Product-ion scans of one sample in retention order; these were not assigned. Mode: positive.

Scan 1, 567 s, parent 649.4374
"107.0462","6"
"107.9668","8"
"173.1526","11"
"246.8451","6"
"247.1670","6"
"270.2560","6"
"297.2728","6"
"309.1424","6"
"315.2759","6"
"327.9073","7"
"337.1019","100"
"338.1049","28"
"343.2734","6"
"357.2863","6"
"361.2379","11"
"364.2177","6"
"561.4440","9"
"562.4539","10"
"589.4791","11"
"614.4438","6"
"647.4710","6"
"647.5511","6"

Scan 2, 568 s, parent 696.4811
"108.0831","4"
"115.1105","11"
"117.0907","17"
"159.1349","4"
"173.1513","17"
"175.1300","7"
"231.1931","6"
"270.2163","4"
"298.7430","5"
"337.0982","7"
"377.2305","4"
"635.5261","4"
"685.0209","14"
"685.5176","19"
"686.0109","6"
"686.5206","5"
"692.4914","5"
"693.5228","100"
"694.0305","68"
"694.5037","32"
"694.5204","54"
"694.6107","5"

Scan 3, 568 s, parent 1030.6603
"101.0599","30"
"111.0423","70"
"129.0535","70"
"183.0963","29"
"201.1110","29"
"291.1504","33"
"327.2501","37"
"341.2682","55"
"342.2707","32"
"365.1368","44"
"366.1332","33"
"495.2948","37"
"563.3540","49"
"691.5113","38"
"709.4088","57"
"763.4623","84"
"887.5450","39"
"909.5179","100"
"910.5170","34"
"1013.6749","50"
"1028.2750","30"
"1028.8048","30"

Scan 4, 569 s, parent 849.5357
"117.0912","15"
"201.1126","13"
"203.1817","14"
"219.0320","14"
"283.2609","100"
"284.2635","22"
"307.2605","19"
"337.1009","17"
"343.1537","13"
"356.2363","15"
"365.1274","22"
"509.2990","38"
"514.3654","13"
"535.3989","15"
"563.4083","13"
"577.3670","22"
"723.4218","29"
"845.6239","27"
"846.5690","19"
"846.6187","16"
"847.5752","19"
"847.6448","24"

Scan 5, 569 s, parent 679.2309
"95.0850","3"
"111.1156","4"
"116.0480","4"
"171.8098","3"
"262.2524","3"
"267.1593","3"
"277.1692","3"
"281.2408","3"
"283.2594","12"
"284.2586","4"
"309.2991","3"
"337.1009","63"
"338.1044","22"
"365.1335","100"
"366.1354","25"
"367.1357","9"
"383.1239","6"
"475.3428","3"
"675.5141","6"
"676.5078","7"
"677.4408","3"
"677.5615","8"

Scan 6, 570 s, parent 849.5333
"173.1525","13"
"198.1104","13"
"222.0085","17"
"241.2126","14"
"283.2611","100"
"286.2595","15"
"307.2531","18"
"409.3196","14"
"509.3066","16"
"534.4191","16"
"535.4578","15"
"575.5029","21"
"577.3857","43"
"633.4791","14"
"643.5316","14"
"723.4287","42"
"724.4215","15"
"845.6072","21"
"846.6105","35"
"847.5457","20"
"847.6199","20"
"847.6700","20"

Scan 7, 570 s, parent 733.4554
"147.0783","90"
"165.0861","83"
"187.0761","100"
"207.0976","83"
"218.0890","52"
"233.0794","75"
"234.0858","87"
"255.2301","100"
"261.0683","63"
"269.7301","56"
"283.2534","58"
"309.2774","71"
"311.2925","71"
"365.1324","60"
"367.2367","54"
"369.2320","67"
"409.2231","96"
"449.2135","65"
"589.4832","63"
"653.4905","60"
"730.5404","56"
"731.5400","63"

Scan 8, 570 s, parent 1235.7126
"129.0556","94"
"183.0964","81"
"213.1698","71"
"218.0890","74"
"223.1682","71"
"279.2358","77"
"311.2680","81"
"337.1016","71"
"365.1404","81"
"371.2557","74"
"422.8400","71"
"547.4696","71"
"587.5029","84"
"763.4630","97"
"790.5416","77"
"860.5992","87"
"963.5704","100"
"990.6957","90"
"1109.6295","81"
"1232.9423","84"
"1233.7034","84"
"1233.9058","94"

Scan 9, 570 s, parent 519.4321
"98.9840","61"
"121.0659","41"
"141.1600","87"
"142.1652","27"
"177.0890","30"
"219.1119","30"
"228.1257","30"
"239.1377","46"
"247.0827","31"
"257.1492","29"
"284.2716","33"
"298.7342","29"
"310.2901","31"
"322.1688","33"
"364.3051","36"
"377.1942","30"
"378.2024","29"
"379.2906","100"
"380.2995","51"
"463.4042","27"
"477.3063","50"
"504.4655","31"

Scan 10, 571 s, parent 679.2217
"159.1402","3"
"167.1078","3"
"175.1348","4"
"233.0793","4"
"233.1805","4"
"283.2233","3"
"283.2551","4"
"299.2877","3"
"337.1028","44"
"338.1039","11"
"339.1063","4"
"365.1341","100"
"366.1376","23"
"367.1364","6"
"379.2447","4"
"439.1969","3"
"594.9281","3"
"663.4658","4"
"664.6375","4"
"676.6048","5"
"676.6544","3"
"677.5627","8"

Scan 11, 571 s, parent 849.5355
"135.1124","17"
"137.0956","15"
"141.1192","15"
"241.2144","44"
"269.2467","15"
"283.2619","100"
"284.2658","39"
"285.8388","23"
"295.1913","24"
"341.2681","16"
"365.1371","25"
"414.8239","16"
"447.2997","18"
"509.3039","78"
"511.3116","16"
"519.4556","21"
"576.4135","23"
"577.3703","21"
"723.4280","28"
"724.4254","15"
"846.6286","19"
"846.7523","22"

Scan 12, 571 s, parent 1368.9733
"99.0798","63"
"115.1077","66"
"117.0883","86"
"121.1007","77"
"159.1324","57"
"173.1505","100"
"241.1370","63"
"261.1077","63"
"315.1803","63"
"355.8577","57"
"441.2403","63"
"468.2998","74"
"537.4992","60"
"633.3331","69"
"643.4601","86"
"652.4481","74"
"744.6273","69"
"749.4799","60"
"769.5498","63"
"789.5320","77"
"805.3539","69"
"1336.0299","63"

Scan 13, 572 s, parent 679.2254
"120.0921","3"
"123.1153","3"
"173.1487","4"
"261.1045","3"
"266.2505","3"
"283.2591","3"
"331.2202","3"
"337.1030","36"
"338.1075","22"
"363.2607","4"
"365.1341","100"
"366.1364","29"
"367.1398","9"
"368.2198","3"
"379.2513","5"
"591.4820","4"
"659.5516","3"
"663.4718","5"
"675.5782","3"
"676.5990","9"
"677.4916","3"
"677.5581","12"

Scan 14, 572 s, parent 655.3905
"105.0314","37"
"149.8515","15"
"157.1321","14"
"177.0902","44"
"178.0926","17"
"231.1931","21"
"257.2440","22"
"267.2279","24"
"283.2615","15"
"298.7421","15"
"309.2762","98"
"310.2824","24"
"311.2917","22"
"312.2253","17"
"312.2940","28"
"313.3029","20"
"338.1086","29"
"459.3641","29"
"589.4764","100"
"641.5699","25"
"652.5601","17"
"653.4908","21"

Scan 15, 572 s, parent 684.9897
"115.0754","23"
"115.1105","38"
"117.0885","53"
"173.1517","100"
"185.1201","21"
"231.1941","38"
"241.0762","21"
"249.2023","23"
"269.7160","31"
"270.2126","21"
"289.2299","31"
"291.2067","21"
"298.7366","32"
"330.2358","24"
"345.1967","21"
"347.2788","40"
"356.7781","37"
"357.2783","21"
"365.1344","22"
"682.5801","26"
"682.6332","34"
"683.0389","24"

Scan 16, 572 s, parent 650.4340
"105.0329","11"
"123.0414","6"
"149.1296","5"
"177.0884","91"
"178.0920","11"
"231.1951","5"
"255.2267","5"
"261.1021","10"
"295.1877","7"
"307.2010","5"
"311.2911","100"
"312.2960","33"
"337.1025","54"
"338.1029","16"
"365.1270","6"
"377.1946","25"
"378.2033","19"
"511.3954","6"
"512.4047","7"
"633.4416","6"
"634.4396","6"
"648.5764","5"

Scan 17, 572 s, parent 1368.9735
"101.0957","48"
"115.1080","82"
"117.0879","100"
"123.0798","46"
"155.1001","52"
"157.1121","44"
"173.1490","72"
"213.9274","48"
"223.8898","50"
"231.1965","46"
"281.2451","50"
"289.1384","46"
"355.0711","50"
"505.3462","46"
"587.4628","70"
"655.4152","46"
"671.4337","50"
"720.6260","48"
"733.4840","66"
"801.4037","52"
"801.6904","50"
"802.6981","56"

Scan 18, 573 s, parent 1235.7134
"111.0484","52"
"129.0555","52"
"235.2362","52"
"289.2330","55"
"309.2743","59"
"341.2681","93"
"608.4051","55"
"631.4470","68"
"655.4120","57"
"671.5110","89"
"673.4702","100"
"715.5327","57"
"730.5280","93"
"983.5403","50"
"1036.6317","52"
"1055.2460","50"
"1109.6094","59"
"1222.8995","50"
"1231.8044","77"
"1231.8202","66"
"1232.8247","57"
"1233.8279","59"

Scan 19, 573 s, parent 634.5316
"139.0740","17"
"155.1041","13"
"177.0916","13"
"195.1185","9"
"199.1689","12"
"214.1862","16"
"227.1979","22"
"241.2184","14"
"255.2302","82"
"256.2302","13"
"281.2426","13"
"283.2589","100"
"284.2646","21"
"287.2382","9"
"311.2966","13"
"333.2961","9"
"337.0981","9"
"469.3295","12"
"594.4436","9"
"618.5244","11"
"631.5068","14"
"632.5774","30"

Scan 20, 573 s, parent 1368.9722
"107.9653","28"
"115.1099","42"
"117.0889","82"
"151.1420","28"
"173.1511","100"
"174.1593","32"
"179.1149","36"
"247.1947","30"
"313.2347","29"
"342.7782","34"
"358.7775","28"
"432.3439","28"
"590.4932","55"
"603.4630","46"
"616.4847","28"
"621.5153","32"
"635.5511","28"
"679.5211","29"
"699.4642","29"
"737.0023","28"
"969.7358","28"
"1001.7190","29"

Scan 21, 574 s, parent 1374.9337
"117.0848","17"
"196.8583","17"
"260.9309","20"
"287.0229","20"
"309.2747","25"
"349.2910","22"
"395.0455","17"
"448.3891","20"
"464.3110","18"
"578.5071","18"
"617.4576","17"
"775.5726","20"
"810.7448","28"
"929.3528","17"
"1059.0547","20"
"1145.6160","17"
"1236.7584","20"
"1370.0082","53"
"1371.0293","100"
"1372.0446","46"
"1372.8795","17"
"1373.0342","21"

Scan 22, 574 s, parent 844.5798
"101.0602","45"
"111.0428","25"
"214.1458","19"
"255.1929","19"
"325.1942","21"
"330.7570","18"
"341.2654","100"
"342.2625","28"
"429.2513","22"
"509.3044","63"
"529.3759","23"
"555.3859","36"
"577.3676","19"
"589.4859","20"
"701.4436","19"
"723.4233","35"
"827.5883","28"
"828.5915","27"
"840.6669","20"
"841.5125","20"
"842.6234","21"
"842.6749","33"

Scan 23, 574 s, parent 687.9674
"117.0911","30"
"159.1298","20"
"173.1507","100"
"174.1545","24"
"175.1318","33"
"231.1934","52"
"232.2015","21"
"233.1726","32"
"243.1748","24"
"255.1554","20"
"269.7203","34"
"272.1965","38"
"289.2361","22"
"298.7357","30"
"299.2379","22"
"301.2147","24"
"347.2725","42"
"443.8428","22"
"685.0161","82"
"685.4473","23"
"685.5226","98"
"686.0192","64"

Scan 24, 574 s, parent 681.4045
"105.0306","7"
"115.1119","6"
"117.0885","7"
"173.1526","23"
"175.1304","5"
"177.0897","10"
"193.1468","6"
"231.1920","22"
"233.0849","6"
"233.1774","6"
"241.1952","9"
"249.2040","5"
"269.7152","11"
"298.7364","6"
"337.1020","58"
"338.1070","11"
"339.3141","6"
"365.1353","100"
"366.1386","41"
"367.1423","10"
"405.3173","10"
"678.5617","6"

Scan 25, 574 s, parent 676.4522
"105.0329","15"
"117.0885","7"
"173.1539","14"
"177.0893","65"
"178.0940","13"
"231.2000","5"
"233.1731","6"
"281.2408","5"
"283.2590","12"
"337.1016","30"
"337.3058","66"
"338.1068","9"
"338.3111","14"
"365.1357","100"
"366.1387","17"
"377.1947","7"
"465.3586","11"
"537.4164","8"
"589.4779","9"
"590.4849","8"
"659.4562","7"
"660.4523","10"

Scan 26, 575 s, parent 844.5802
"101.0586","25"
"111.0410","37"
"129.0527","100"
"215.1251","29"
"227.1987","20"
"228.2084","18"
"256.2010","22"
"283.2634","21"
"328.7575","18"
"337.1053","46"
"341.2643","90"
"342.2698","33"
"509.2985","41"
"555.3886","19"
"556.3832","19"
"589.4786","24"
"723.4341","36"
"827.5829","71"
"828.5880","20"
"829.5846","21"
"840.6607","29"
"841.6639","29"

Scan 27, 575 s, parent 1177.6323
"177.0914","27"
"255.1572","21"
"309.2741","25"
"311.2501","30"
"339.2856","27"
"589.4857","22"
"609.4962","19"
"610.8056","19"
"615.4988","29"
"647.4424","23"
"681.4407","19"
"727.3319","33"
"728.3369","25"
"799.3847","100"
"800.3936","37"
"817.3990","45"
"819.3992","26"
"897.3923","29"
"1037.5153","29"
"1038.5222","23"
"1156.6981","25"
"1175.8000","21"

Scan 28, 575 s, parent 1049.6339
"112.0798","55"
"117.0893","43"
"123.9374","45"
"279.0829","79"
"293.2477","40"
"311.2609","42"
"469.3421","49"
"473.1919","58"
"509.2997","47"
"527.3386","47"
"563.3606","68"
"577.3705","47"
"581.4801","43"
"698.4813","53"
"709.4135","45"
"777.4728","43"
"923.5454","100"
"924.5461","91"
"1045.7090","57"
"1046.6758","43"
"1046.7885","55"
"1047.8164","43"

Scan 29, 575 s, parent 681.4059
"117.0904","4"
"173.1516","13"
"174.1429","4"
"177.0898","6"
"231.1934","3"
"232.1873","4"
"233.1738","9"
"261.1036","4"
"269.7166","4"
"289.2336","4"
"291.2201","3"
"337.1028","47"
"338.1015","12"
"347.2749","3"
"365.1347","100"
"366.1379","16"
"367.1369","5"
"465.3507","3"
"663.4513","4"
"678.4901","5"
"679.0124","5"
"679.5030","6"

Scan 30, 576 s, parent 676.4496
"105.0323","14"
"107.9614","7"
"163.0737","10"
"173.1548","11"
"177.0887","43"
"255.2299","13"
"269.2458","6"
"281.2471","6"
"283.2626","29"
"284.2629","6"
"337.1019","56"
"337.3066","36"
"338.1078","9"
"338.3105","12"
"365.1345","100"
"366.1386","14"
"377.1954","26"
"537.4034","7"
"589.4796","14"
"659.4489","10"
"673.5042","9"
"673.6173","7"

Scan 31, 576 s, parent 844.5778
"101.0590","52"
"111.0419","51"
"129.0547","69"
"151.1094","27"
"215.1266","43"
"283.2554","34"
"337.0995","39"
"341.2663","100"
"343.2722","29"
"555.3876","72"
"556.3973","31"
"574.3995","35"
"594.4382","29"
"683.4345","51"
"701.4436","65"
"723.4276","63"
"827.5858","67"
"828.5814","56"
"829.5813","32"
"841.6721","51"
"842.6631","39"
"842.7286","34"

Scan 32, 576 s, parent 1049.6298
"119.0812","27"
"173.1601","30"
"227.1298","29"
"309.2747","63"
"455.2444","29"
"505.2761","40"
"521.4473","33"
"535.3493","36"
"630.9943","31"
"651.9562","30"
"709.4171","49"
"710.4092","32"
"733.4808","30"
"777.4744","59"
"831.2767","29"
"923.5320","100"
"924.5297","48"
"925.5314","33"
"1045.7224","39"
"1046.7272","32"
"1047.7050","57"
"1047.8962","30"

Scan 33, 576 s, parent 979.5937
"107.0840","21"
"111.0435","20"
"112.0861","20"
"149.0960","20"
"283.2636","32"
"286.7002","25"
"310.2795","23"
"339.3255","29"
"353.2237","24"
"354.2322","30"
"388.2982","20"
"441.2068","50"
"469.3267","23"
"495.2503","31"
"641.3111","23"
"695.3606","39"
"708.4736","23"
"710.4703","21"
"721.4916","22"
"744.5358","26"
"976.6961","25"
"977.7285","100"

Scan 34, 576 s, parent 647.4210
"105.0296","25"
"111.0802","17"
"123.0814","20"
"139.0744","38"
"141.0910","18"
"210.0837","18"
"213.0757","49"
"229.1524","19"
"256.2349","26"
"297.2720","19"
"311.2933","21"
"329.1501","29"
"337.1038","100"
"365.1310","69"
"384.2111","20"
"455.3349","19"
"456.3295","26"
"535.3186","31"
"628.4747","20"
"644.4933","22"
"645.4796","39"
"645.5859","27"

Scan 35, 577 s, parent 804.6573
"95.0826","26"
"97.1001","43"
"105.0329","42"
"115.1093","25"
"136.1217","26"
"161.1324","25"
"163.0743","32"
"173.1553","29"
"191.1786","26"
"214.1894","26"
"281.2475","100"
"282.2487","34"
"283.2603","80"
"323.2502","27"
"343.1516","54"
"413.3792","26"
"446.3033","26"
"589.4741","26"
"631.5775","28"
"787.6693","29"
"801.6872","29"
"802.6978","29"

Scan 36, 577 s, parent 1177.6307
"310.0583","14"
"469.3270","24"
"545.2275","17"
"590.4882","14"
"613.4697","14"
"615.4992","26"
"647.4453","18"
"649.4496","16"
"727.3242","14"
"728.3273","14"
"732.6311","14"
"777.3869","17"
"799.3892","100"
"800.3930","39"
"801.4918","16"
"817.3922","36"
"818.4058","18"
"819.3939","19"
"855.5402","22"
"1037.5255","36"
"1038.5223","38"
"1175.8590","15"

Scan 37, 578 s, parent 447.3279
"93.0354","4"
"107.9645","4"
"121.0273","7"
"141.1593","3"
"149.0218","100"
"150.0245","13"
"155.1028","3"
"199.1674","5"
"258.1030","3"
"275.1586","4"
"289.1761","4"
"290.1795","3"
"306.1709","3"
"309.2854","3"
"365.1339","12"
"399.2495","3"
"409.8099","4"
"433.3508","5"
"445.3443","4"
"447.3339","3"

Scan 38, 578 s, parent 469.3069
"175.0169","100"
"229.2227","53"
"253.1348","50"
"267.1531","55"
"319.8139","50"
"337.0985","50"
"365.1453","47"
"412.2162","50"
"421.3370","39"
"457.4269","53"
"466.3904","34"
"467.3545","39"
"467.4075","89"

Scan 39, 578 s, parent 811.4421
"134.0951","4"
"185.1266","4"
"198.1156","6"
"199.0710","4"
"233.0736","4"
"243.1727","4"
"249.8935","4"
"283.2598","22"
"284.2667","5"
"291.2082","4"
"298.7445","4"
"365.1343","100"
"366.1381","31"
"367.1415","8"
"469.3288","5"
"470.3283","5"
"543.3900","4"
"589.4746","5"
"803.5698","4"
"807.6950","4"
"808.6829","15"
"809.6464","22"

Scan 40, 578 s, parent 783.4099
"175.1118","7"
"185.0923","7"
"207.0930","8"
"233.0784","8"
"235.0943","8"
"279.0857","11"
"297.0938","10"
"309.2959","7"
"315.2014","9"
"337.0595","7"
"337.1020","100"
"338.1052","19"
"353.1546","8"
"365.1315","19"
"410.2245","7"
"595.4275","16"
"597.4321","12"
"615.4882","8"
"698.9797","9"
"780.6445","13"
"781.6161","8"
"781.6599","7"

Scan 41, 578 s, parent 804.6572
"121.1013","58"
"135.1153","54"
"163.0742","35"
"195.1716","21"
"219.2102","38"
"221.1339","21"
"246.1020","25"
"277.2687","24"
"281.2458","100"
"283.2611","58"
"299.7483","25"
"307.2647","24"
"313.2701","24"
"330.2367","23"
"343.1541","38"
"399.1779","24"
"417.2042","25"
"498.0262","25"
"507.4454","24"
"698.4752","28"
"787.6479","22"
"802.5770","44"

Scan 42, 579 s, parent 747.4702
"147.0784","31"
"163.0743","53"
"178.8812","30"
"185.1102","43"
"205.0836","93"
"206.0843","32"
"228.2189","30"
"251.0909","79"
"269.0984","37"
"309.2756","100"
"310.2801","38"
"311.2946","40"
"335.2128","30"
"382.2271","45"
"403.2245","36"
"575.3519","35"
"587.4593","49"
"588.4553","31"
"667.5059","35"
"744.0643","31"
"745.5514","47"
"745.6699","47"

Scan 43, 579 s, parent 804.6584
"117.0903","45"
"181.1619","28"
"185.1580","27"
"213.1857","41"
"219.2090","29"
"220.2065","46"
"231.1920","23"
"261.8315","29"
"269.7203","24"
"270.2201","25"
"281.2446","90"
"282.2466","39"
"283.2610","100"
"289.2340","23"
"355.2734","23"
"386.2991","26"
"405.2312","25"
"609.4669","25"
"789.5619","30"
"801.5901","43"
"802.5899","57"
"802.7206","27"

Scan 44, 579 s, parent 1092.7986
"99.0416","6"
"111.0781","4"
"128.9540","4"
"133.1026","4"
"148.1170","5"
"164.0838","4"
"206.0803","5"
"219.1620","6"
"250.9006","4"
"269.0970","7"
"307.2633","6"
"309.1915","4"
"309.2758","100"
"310.2802","21"
"311.2785","7"
"336.2000","4"
"365.1330","6"
"529.4365","5"
"548.5308","4"
"747.5013","9"
"748.4926","5"
"1088.4249","4"

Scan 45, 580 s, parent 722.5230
"115.1076","19"
"117.0886","22"
"129.1028","14"
"141.1120","24"
"173.1526","16"
"175.1313","20"
"261.1028","18"
"283.2607","100"
"284.2628","38"
"295.1312","20"
"307.2667","17"
"345.2527","14"
"365.1330","25"
"381.1085","19"
"648.5250","24"
"714.0300","19"
"715.0219","17"
"718.6326","25"
"719.4432","19"
"719.5595","15"
"720.1842","19"
"720.6344","60"

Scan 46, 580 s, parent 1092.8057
"135.1139","8"
"161.1325","4"
"193.1962","4"
"251.0914","14"
"270.8638","4"
"295.2629","4"
"309.2764","100"
"310.2792","15"
"371.1593","4"
"381.2236","4"
"415.2531","4"
"419.1923","4"
"433.2416","4"
"603.4339","6"
"611.8781","4"
"631.1183","4"
"650.7629","4"
"695.5095","4"
"747.4806","5"
"938.3998","5"
"1019.2318","4"
"1047.7563","4"

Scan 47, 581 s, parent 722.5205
"115.1105","18"
"173.1522","59"
"174.1552","15"
"178.0945","11"
"233.1738","17"
"250.1403","16"
"283.2611","100"
"284.2632","28"
"310.1843","11"
"338.2253","11"
"365.1382","18"
"536.3914","11"
"654.5158","12"
"689.6175","13"
"714.0330","27"
"714.5321","14"
"714.8458","13"
"716.5014","12"
"719.6541","12"
"719.8810","12"
"720.5636","23"
"720.6293","59"

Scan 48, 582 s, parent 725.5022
"115.1095","17"
"173.1516","13"
"174.1500","5"
"231.1962","7"
"233.1748","6"
"234.1765","6"
"250.1425","12"
"261.1063","5"
"283.2624","15"
"298.7352","6"
"309.2765","4"
"587.4586","5"
"643.5198","4"
"714.0317","5"
"714.5361","6"
"715.0646","5"
"721.6259","4"
"722.3121","11"
"722.5499","100"
"723.0504","62"
"723.3254","5"
"723.5520","54"

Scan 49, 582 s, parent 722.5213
"115.1100","42"
"117.0885","37"
"157.1199","15"
"173.1526","72"
"175.1292","30"
"175.1566","13"
"231.1948","19"
"233.1703","18"
"269.7175","11"
"283.2603","87"
"284.2663","19"
"337.1023","15"
"365.1364","23"
"705.8086","12"
"714.0347","47"
"714.5323","56"
"715.0387","29"
"715.5416","16"
"719.5106","14"
"719.6254","18"
"719.8640","16"
"720.6326","100"

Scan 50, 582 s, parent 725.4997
"115.1107","9"
"116.1145","4"
"117.0905","9"
"173.1510","11"
"175.1309","6"
"231.1959","5"
"250.1419","5"
"284.2665","5"
"356.7810","7"
"365.1314","8"
"427.2909","4"
"429.2734","5"
"714.0319","6"
"714.5366","7"
"715.0455","5"
"715.5477","4"
"721.3234","6"
"721.8982","4"
"722.3268","8"
"722.5495","81"
"723.0532","100"
"723.5518","47"

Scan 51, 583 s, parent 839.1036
"101.0619","22"
"115.1085","22"
"150.9784","20"
"173.1508","31"
"175.1513","21"
"215.1279","29"
"231.1968","48"
"242.7854","22"
"269.2489","73"
"309.2768","78"
"337.0990","23"
"341.2677","44"
"365.1329","26"
"541.1215","23"
"547.3970","23"
"615.4845","29"
"616.4880","29"
"802.5240","20"
"835.5544","23"
"835.7112","49"
"836.6367","27"
"836.7137","100"

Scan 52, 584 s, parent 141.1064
"98.0667","20"
"112.0867","100"

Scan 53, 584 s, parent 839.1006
"117.0900","91"
"153.0865","38"
"173.1496","58"
"215.1292","45"
"231.1970","72"
"243.9399","39"
"269.7101","44"
"270.2480","59"
"271.2534","66"
"304.1843","38"
"336.3088","39"
"337.1039","56"
"365.1246","39"
"407.2922","59"
"429.2767","45"
"539.3784","39"
"615.4836","83"
"615.5181","78"
"835.6888","39"
"836.4507","58"
"836.7075","100"
"837.5563","69"

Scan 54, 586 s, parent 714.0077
"115.1111","37"
"157.1200","40"
"173.1510","89"
"177.0886","65"
"211.1570","36"
"214.1534","46"
"231.1922","100"
"233.1726","83"
"269.7216","49"
"272.1909","35"
"281.2458","53"
"289.2346","70"
"291.2185","44"
"298.7367","86"
"307.2560","40"
"327.7511","37"
"356.7816","68"
"377.1907","41"
"385.8015","46"
"575.4547","38"
"634.4046","41"
"710.5991","43"

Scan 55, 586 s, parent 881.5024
"107.9696","34"
"123.0470","35"
"141.1098","41"
"177.0879","84"
"193.1245","35"
"211.1310","62"
"238.0751","34"
"247.1950","37"
"269.2460","68"
"270.2427","85"
"291.9111","40"
"295.2699","34"
"298.7374","34"
"309.2786","100"
"337.1034","47"
"378.2175","37"
"545.2280","34"
"576.5187","35"
"667.4025","35"
"877.5933","46"
"878.7579","49"
"879.5570","38"

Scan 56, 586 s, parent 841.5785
"115.1104","26"
"117.0898","17"
"173.0841","9"
"173.1531","36"
"228.8979","9"
"232.1913","9"
"301.2166","10"
"313.2773","10"
"321.1167","9"
"337.1095","11"
"346.1660","10"
"365.1362","14"
"541.1200","9"
"542.1279","11"
"615.4933","16"
"675.4572","9"
"705.6135","9"
"786.7592","10"
"837.7099","9"
"838.6299","66"
"839.1329","100"
"839.6348","61"

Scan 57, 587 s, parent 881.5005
"76.9778","32"
"138.1312","27"
"158.9622","42"
"173.1602","26"
"177.0881","31"
"269.2463","99"
"311.2856","30"
"330.9783","26"
"337.0986","36"
"343.1178","28"
"415.7889","27"
"423.1958","34"
"443.8507","27"
"545.2355","56"
"565.4503","26"
"599.2908","26"
"759.5055","36"
"877.3727","30"
"877.5832","44"
"878.6483","27"
"878.7249","100"
"879.7126","58"

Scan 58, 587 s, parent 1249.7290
"129.0584","53"
"215.1366","47"
"235.2371","49"
"239.0856","57"
"267.1535","45"
"293.2138","49"
"333.1557","45"
"341.2128","53"
"341.2628","100"
"362.9024","45"
"377.1978","49"
"432.3407","57"
"549.3414","49"
"577.4816","53"
"607.9855","51"
"655.4487","49"
"662.4918","57"
"694.8555","51"
"695.6156","47"
"855.4919","62"
"1246.8954","47"
"1247.8433","53"

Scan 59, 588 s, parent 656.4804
"150.0856","8"
"151.0728","23"
"179.0695","10"
"197.0803","22"
"207.0663","11"
"225.0749","100"
"243.0871","9"
"269.2466","9"
"281.2424","9"
"282.1310","7"
"295.1851","16"
"307.2563","8"
"309.2764","67"
"310.2777","10"
"337.1998","14"
"360.2367","8"
"459.3686","10"
"467.3341","83"
"468.3414","20"
"469.3362","10"
"527.3518","8"
"654.5777","10"

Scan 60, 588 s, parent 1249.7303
"129.0527","78"
"158.9657","89"
"184.8949","89"
"226.9529","85"
"243.9392","81"
"269.1032","74"
"288.8213","78"
"310.2809","78"
"337.1078","78"
"355.9365","74"
"490.7104","74"
"517.2197","85"
"575.4476","81"
"577.5358","74"
"591.4458","78"
"615.5117","85"
"644.0706","74"
"692.4563","85"
"748.5115","85"
"1245.8564","100"
"1247.3208","81"
"1247.8850","96"

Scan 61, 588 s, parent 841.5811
"115.0693","9"
"174.1539","16"
"175.1312","13"
"233.1692","12"
"283.2576","13"
"291.0793","11"
"311.2536","13"
"341.2662","12"
"346.1660","19"
"347.1691","13"
"364.1732","14"
"541.1141","16"
"542.1257","10"
"555.3925","12"
"615.4851","10"
"783.5356","12"
"785.5660","10"
"838.4565","10"
"838.6322","100"
"839.1382","92"
"839.6376","100"
"839.6979","15"

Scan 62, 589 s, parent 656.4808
"133.0628","12"
"135.0797","8"
"151.0747","24"
"179.0693","11"
"180.0691","15"
"197.0814","17"
"207.0625","27"
"225.0740","100"
"243.0855","15"
"264.1208","10"
"281.2452","11"
"282.1316","18"
"309.2772","19"
"310.2798","10"
"337.1944","14"
"355.2092","42"
"394.2582","10"
"467.3366","75"
"468.3383","23"
"575.4587","12"
"639.4734","8"
"641.5800","8"

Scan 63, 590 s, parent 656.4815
"133.0650","29"
"137.0578","15"
"151.0738","15"
"161.0585","61"
"163.0737","17"
"179.0694","36"
"189.0520","22"
"207.0642","38"
"225.0745","84"
"226.0763","15"
"243.0871","71"
"244.0897","22"
"282.1297","21"
"309.2789","26"
"355.2104","100"
"356.2140","28"
"395.2533","15"
"467.3364","98"
"468.3418","29"
"579.4635","30"
"580.4670","17"
"656.4859","22"

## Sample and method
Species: Homo sapiens
MS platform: maXis
Sample: material: skin swab
Project: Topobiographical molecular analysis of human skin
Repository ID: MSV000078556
